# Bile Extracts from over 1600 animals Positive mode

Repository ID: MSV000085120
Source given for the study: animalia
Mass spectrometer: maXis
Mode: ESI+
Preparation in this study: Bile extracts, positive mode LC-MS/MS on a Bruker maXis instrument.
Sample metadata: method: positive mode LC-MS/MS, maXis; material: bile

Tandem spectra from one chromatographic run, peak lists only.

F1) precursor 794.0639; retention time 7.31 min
#m/z|Relative
146.9825|109
184.0744|999
185.0771|70
186.0789|21
621.4812|73
622.4804|31
721.4728|22
733.4888|23
745.4760|80
746.4825|39
754.5394|36
780.5497|76
781.5618|35
782.4939|21
782.5752|89
783.5681|41
792.5472|33

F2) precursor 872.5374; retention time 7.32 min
#m/z|Relative
130.0817|47
146.9602|76
146.9851|582
150.0025|47
181.0323|44
184.0759|383
185.0757|51
271.2193|45
313.2715|141
314.2859|46
448.0540|45
526.3275|45
599.5001|86
600.5229|85
621.2812|51
621.3557|52
621.3986|89
621.4860|674
622.2714|49
622.3918|47
622.4805|427
623.4756|96
745.3309|75
745.4753|568
746.3814|88
746.4937|220
747.4105|65
747.4962|64
781.5579|52
802.5157|47
804.4249|113
804.5497|999
805.4325|93
805.5582|458
806.5648|122
872.5301|47

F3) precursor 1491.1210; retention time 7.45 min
#m/z|Relative
184.0745|999
185.0783|79
198.0833|29
706.5447|20
732.5530|564
733.5640|228
734.5593|67
746.5803|23
756.5551|34
758.4062|26
758.5723|504
759.5753|256
760.5645|58
780.5488|60
781.5568|25
782.5654|31
804.5519|22
1488.1055|24
1489.1450|28
1491.1263|301

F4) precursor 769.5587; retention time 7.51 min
#m/z|Relative
146.9833|68
184.0741|999
185.0772|56
597.4857|65
721.4785|80
722.4767|30
754.5330|21
758.5709|100
759.5756|52

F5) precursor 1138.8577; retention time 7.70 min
#m/z|Relative
146.9521|24
146.9838|189
184.0728|971
185.0725|30
465.1971|24
571.4683|22
575.4554|28
575.5022|43
597.4160|29
597.4796|172
598.4880|31
695.4370|35
696.4786|37
721.3361|29
721.4760|304
722.3825|29
722.4818|80
723.4731|26
732.5605|51
754.5388|127
755.5390|48
758.4913|42
758.5529|60
759.5224|37
759.5770|71
760.5535|33
771.5016|26
772.5552|23
778.5392|27
780.3481|24
780.4536|144
780.5497|999
781.5495|392
781.6378|33
782.5631|127
783.5652|62

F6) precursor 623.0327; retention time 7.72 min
#m/z|Relative
125.9949|87
245.9399|54
267.9204|56
287.9469|57
288.9544|55
289.9116|68
289.9426|68
291.9360|120
329.9646|86
331.9486|197
333.9510|119
336.9221|58
349.9674|90
351.9548|115
352.0222|56
353.9531|86
354.9359|57
373.9529|57
393.9716|319
394.9856|55
395.9631|60
413.9753|163
414.9633|57
415.9678|166
416.9634|66
455.9901|264
456.9890|56
457.9912|136
475.9951|262
477.9928|293
478.9851|104
495.9970|58
540.0024|999
541.0084|122
558.0128|345
623.0310|935

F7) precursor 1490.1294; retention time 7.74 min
#m/z|Relative
125.0016|21
184.0738|999
185.0801|76
198.0885|35
731.5201|23
731.5771|28
732.5569|575
733.4062|20
733.4634|34
733.5620|217
734.5504|98
746.4993|20
746.5710|25
756.5504|21
758.3466|21
758.4384|47
758.5736|551
759.5662|225
760.5757|78
780.5726|49
781.5532|22
782.5628|28
848.5554|21
1490.1270|323

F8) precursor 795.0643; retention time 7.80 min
#m/z|Relative
146.9831|181
184.0741|999
185.0779|68
575.4824|32
575.5085|34
597.4857|84
598.4939|39
599.5095|25
621.4847|82
622.4800|27
623.4982|36
647.5013|30
651.5337|188
652.5370|81
653.5323|28
721.4791|128
722.4702|49
745.4025|23
745.4636|62
746.4766|38
747.4869|36
758.5678|41
780.5518|329
781.5550|143
782.5588|60
783.5691|25
792.5460|32

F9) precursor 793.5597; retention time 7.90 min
#m/z|Relative
146.9826|143
184.0743|999
185.0788|71
186.0770|28
575.4984|23
597.4843|93
598.4836|43
621.4838|54
622.4892|22
623.5059|36
651.5336|218
652.5369|107
653.5410|25
721.4791|95
722.4797|43
745.4755|70
747.4911|49
758.5654|36
759.5789|25
780.5491|249
781.5566|133
782.5654|51
790.6285|23
791.6400|27

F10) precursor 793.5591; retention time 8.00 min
#m/z|Relative
146.9829|155
184.0744|999
185.0777|103
575.4938|22
597.4828|79
598.4832|34
621.4840|36
623.4984|41
624.4999|20
651.5308|154
652.5341|77
653.5349|24
721.4754|87
722.4872|48
745.4827|50
746.4915|21
747.4957|58
748.5035|31
758.5645|32
780.5491|261
781.5537|112
782.5599|48
789.6199|24
790.6391|24

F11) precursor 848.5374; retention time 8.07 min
#m/z|Relative
123.1200|28
146.9833|999
147.9846|51
164.9835|33
184.0666|177
188.0097|26
219.9813|25
239.2369|35
263.2340|28
465.1900|27
466.2396|28
524.3150|29
575.4233|37
575.5026|232
576.4305|25
576.5060|89
577.5139|25
597.3254|34
597.3723|83
597.4865|533
598.3715|31
598.4901|290
599.4677|54
599.5007|56
661.4890|24
721.2338|26
721.2940|45
721.4731|542
722.3593|23
722.4824|290
723.4732|66
780.3721|47
780.5502|992
781.5573|441
782.4968|57
782.5611|128

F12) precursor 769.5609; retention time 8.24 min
#m/z|Relative
146.9830|179
184.0737|999
185.0772|48
341.3000|86
563.5021|47
575.5103|29
585.4841|96
586.4771|39
597.4817|94
598.4890|38
627.5343|364
628.5364|157
629.5372|35
709.4761|128
710.4797|65
721.4746|73
722.4865|30
758.5658|109
759.5806|61
769.5533|109

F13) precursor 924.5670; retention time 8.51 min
#m/z|Relative
146.9846|497
164.9955|91
184.0691|102
321.1367|44
325.0018|171
469.2665|53
598.3730|46
624.5002|47
651.4658|48
651.5412|105
652.5360|68
673.3254|73
673.5164|787
674.4204|68
674.4517|80
674.5224|316
675.5015|151
780.5363|72
795.5901|53
797.2751|44
797.3837|49
797.4871|454
797.5192|567
798.3586|88
798.5204|330
799.5074|106
806.5593|81
807.5620|54
856.5866|999
857.4896|119
857.5696|482
858.5132|54
858.5948|226
859.6066|79
922.0135|176
923.0314|48

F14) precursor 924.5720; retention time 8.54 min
#m/z|Relative
129.0736|43
146.9825|426
164.9989|55
184.0771|236
200.1506|42
314.9975|61
325.0022|81
469.2614|41
506.3644|47
513.2371|74
575.5104|56
623.4722|47
651.5352|230
652.4690|41
652.5426|106
673.2979|44
673.4217|49
673.5124|681
674.5227|298
675.5200|61
721.4727|38
780.5604|64
795.5993|38
797.3981|86
797.5101|451
798.4218|57
798.5165|319
799.5490|69
806.5696|71
856.5746|999
857.4273|61
857.5871|429
858.5955|240
859.5147|40
922.0240|113
923.0013|62

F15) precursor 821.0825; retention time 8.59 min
#m/z|Relative
146.9842|210
184.0735|999
185.0779|73
186.0737|24
597.4791|36
623.4951|53
624.5024|24
635.5015|78
636.5009|45
637.5162|33
649.5117|36
673.5223|96
674.5193|37
721.4750|109
722.4751|31
747.4895|68
748.4865|27
759.5004|101
760.4951|46
761.4988|32
773.5049|31
774.5197|26
780.5468|155
781.5566|72
782.5487|37
784.5824|47
785.5978|29
797.5099|112
798.5110|46
804.5652|29
806.5583|175
807.5643|72
808.5735|27
810.5874|34
818.5656|168
819.5700|117

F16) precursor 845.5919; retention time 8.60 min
#m/z|Relative
146.9633|34
146.9841|157
184.0726|999
185.0790|53
222.0155|49
597.4811|93
645.4887|34
649.4861|32
649.5208|56
650.5363|32
661.5098|103
662.5148|32
673.4216|41
673.5002|96
674.4676|35
674.5198|102
721.4758|145
722.4511|47
773.4989|55
778.5350|48
780.3443|36
780.5504|647
781.5522|235
782.5483|32
785.5090|112
786.5187|47
797.4974|127
798.4982|59
799.5288|37
830.5430|42
832.5623|89
833.5829|118
834.4635|38
834.5895|137
835.6134|91
845.5836|82

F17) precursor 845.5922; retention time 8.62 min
#m/z|Relative
146.9811|274
184.0738|999
185.0755|62
597.4817|122
628.5396|41
649.5157|151
650.4900|57
651.5255|68
661.5118|77
673.5147|269
674.5129|164
675.5199|40
721.4005|52
721.4778|154
773.5024|158
774.4966|63
774.5168|73
778.5137|85
779.5441|46
780.5484|702
781.5552|208
785.4980|128
786.5159|49
797.4872|299
798.5166|172
830.5515|40
831.5850|55
832.4960|88
832.5827|395
833.5887|172
834.5239|48
834.5975|199
835.6003|67
836.6088|50
837.6096|40
845.5840|96

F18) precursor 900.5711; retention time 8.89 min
#m/z|Relative
115.0543|35
146.9822|471
184.0743|128
191.1834|36
269.2304|39
281.0071|47
324.9999|103
341.3042|81
469.2458|37
489.2386|32
627.5408|210
628.5414|66
649.4226|102
649.5184|479
650.5159|364
651.5235|87
723.4965|32
773.3023|40
773.3760|63
773.5157|634
774.4081|51
774.5156|249
775.5172|85
782.5350|44
782.5682|56
783.5451|43
832.4007|39
832.5767|999
833.4171|40
833.4944|104
833.5542|376
833.6007|340
834.5309|107
834.5720|128
835.5859|50

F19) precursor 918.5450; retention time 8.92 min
#m/z|Relative
95.0916|36
146.9530|58
146.9849|643
164.9979|44
468.2581|47
526.2408|38
577.5209|145
578.5065|51
579.5229|57
597.5095|35
599.3798|42
599.4287|84
599.4855|241
600.5025|293
601.5117|40
721.4766|49
723.3977|124
723.4665|336
723.4999|309
724.3438|33
724.4916|253
725.5181|133
780.5541|74
781.5510|74
782.5652|999
783.4421|40
783.4869|70
783.5611|453
783.6693|36
784.5806|135
797.5040|35
832.5972|80
850.5509|44

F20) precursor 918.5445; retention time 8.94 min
#m/z|Relative
146.9383|62
146.9838|878
147.0220|35
148.9775|35
164.9905|39
239.2064|53
526.3079|34
577.5284|176
578.5284|111
598.4881|37
599.3649|39
599.5027|468
600.5004|150
601.5118|83
723.3727|68
723.4854|705
724.4224|61
724.4953|321
725.4790|44
725.5301|79
780.5451|51
781.5483|39
782.4651|171
782.5618|999
783.4346|56
783.4825|78
783.5785|583
784.5694|155
785.5544|39
832.5302|41
832.6055|46

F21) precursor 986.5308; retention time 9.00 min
#m/z|Relative
145.0940|50
146.9833|456
184.0844|42
225.9369|38
577.4667|83
577.5344|52
578.5286|80
597.4868|62
599.3771|38
599.4289|75
599.5094|172
600.4337|49
600.4949|106
601.5201|40
721.5007|44
723.4043|70
723.4954|230
724.4895|85
725.4907|86
780.5440|86
782.3686|70
782.4196|78
782.5616|999
783.4669|68
783.5726|529
784.5710|115
832.5812|54
850.5298|91
851.5556|57

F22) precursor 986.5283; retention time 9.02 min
#m/z|Relative
146.9842|336
184.0760|42
577.5388|50
579.5511|39
599.4147|36
599.4990|193
600.4644|40
600.5076|67
601.4572|34
723.4302|82
723.5032|244
724.4847|119
725.4992|31
780.5721|46
782.3470|39
782.5659|999
783.4033|41
783.4882|61
783.5665|541
784.5678|95
797.4809|46
832.5507|52
850.5474|53

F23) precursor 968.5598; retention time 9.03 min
#m/z|Relative
133.1037|54
146.9828|493
164.9975|85
184.0812|60
324.9785|55
526.3046|54
600.5298|92
627.4705|74
627.5397|103
629.5537|87
630.5277|87
649.5151|415
650.5212|258
651.5323|116
723.4890|69
773.3721|71
773.5067|567
774.5122|216
775.4648|58
775.5419|54
782.5345|238
782.6030|76
783.5718|132
832.3923|130
832.5891|999
833.4782|58
833.5886|684
834.5979|208

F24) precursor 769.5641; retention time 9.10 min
#m/z|Relative
146.9830|145
184.0742|999
185.0783|66
577.5200|31
599.4962|61
600.4996|23
723.4935|79
724.5027|48
756.5550|29
760.5831|91
761.5759|49

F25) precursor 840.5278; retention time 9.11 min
#m/z|Relative
121.0935|48
146.9821|832
184.0747|999
185.0727|110
186.0799|51
577.4594|80
577.5081|96
578.5132|48
599.4440|77
599.4969|230
600.5054|119
627.5274|49
633.5814|81
649.4799|70
649.5250|115
653.5880|56
654.5027|69
654.5948|105
655.5742|84
655.6369|51
723.4083|47
723.4989|244
724.5039|142
773.5061|99
774.5051|51
778.6104|91
779.5684|85
779.6089|65
782.5702|364
783.5640|161
784.5670|85
832.5922|92
837.6531|51
838.5521|79
838.6013|51
838.6512|58

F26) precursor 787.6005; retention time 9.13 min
#m/z|Relative
146.9835|378
147.9857|35
164.9949|20
184.0738|999
185.0775|69
578.5180|95
579.5220|72
599.5008|41
600.5023|162
601.5069|91
602.5135|21
724.4991|103
725.4971|78
783.5720|145
784.5735|99
785.5704|27

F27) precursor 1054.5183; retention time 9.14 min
#m/z|Relative
146.9817|200
184.0740|80
577.5120|117
599.4849|69
600.5044|63
649.5022|38
723.2814|39
723.4326|90
723.5005|213
724.4955|101
726.4935|34
756.5431|47
773.5039|42
780.5535|49
782.3397|44
782.4575|98
782.5637|999
783.4092|52
783.4686|57
783.5731|517
784.5435|70
784.5904|109
785.5421|36
797.5051|46
832.5794|120
833.5371|35
834.5754|44
850.5598|74

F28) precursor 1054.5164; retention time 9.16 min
#m/z|Relative
146.9861|50
164.9940|82
184.0736|100
467.2707|42
523.3001|38
577.5316|59
599.4999|38
600.4699|91
600.5038|102
723.3976|40
723.4694|266
724.4938|131
749.5153|35
780.4474|52
782.2907|36
782.3848|46
782.4524|167
782.5651|999
783.4455|40
783.5686|419
784.4735|39
784.5609|93
785.5839|52
832.5534|64
832.5765|82
833.5801|60
850.5616|89
918.5247|41

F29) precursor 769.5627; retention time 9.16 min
#m/z|Relative
146.9828|145
184.0742|999
185.0789|59
577.5168|21
599.4968|68
697.4764|21
709.4774|23
723.4908|83
724.5067|40
756.5496|45
760.5879|102
761.5814|59

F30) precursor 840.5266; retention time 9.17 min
#m/z|Relative
146.9825|857
164.9947|105
184.0753|999
185.0733|158
186.0832|83
467.2696|49
577.5042|108
578.4693|67
578.5214|76
599.4538|97
599.4947|248
600.4916|178
649.5189|82
650.5008|61
651.5228|60
654.5459|57
654.6190|139
655.5508|118
656.5652|105
723.4947|384
724.4526|64
724.5151|124
773.4844|97
774.5081|67
778.5729|53
778.6251|74
779.5639|58
782.5698|540
783.5773|190
784.5662|108
832.5480|68
832.5936|56
833.5618|61
838.1929|61
838.5228|54
838.6192|164
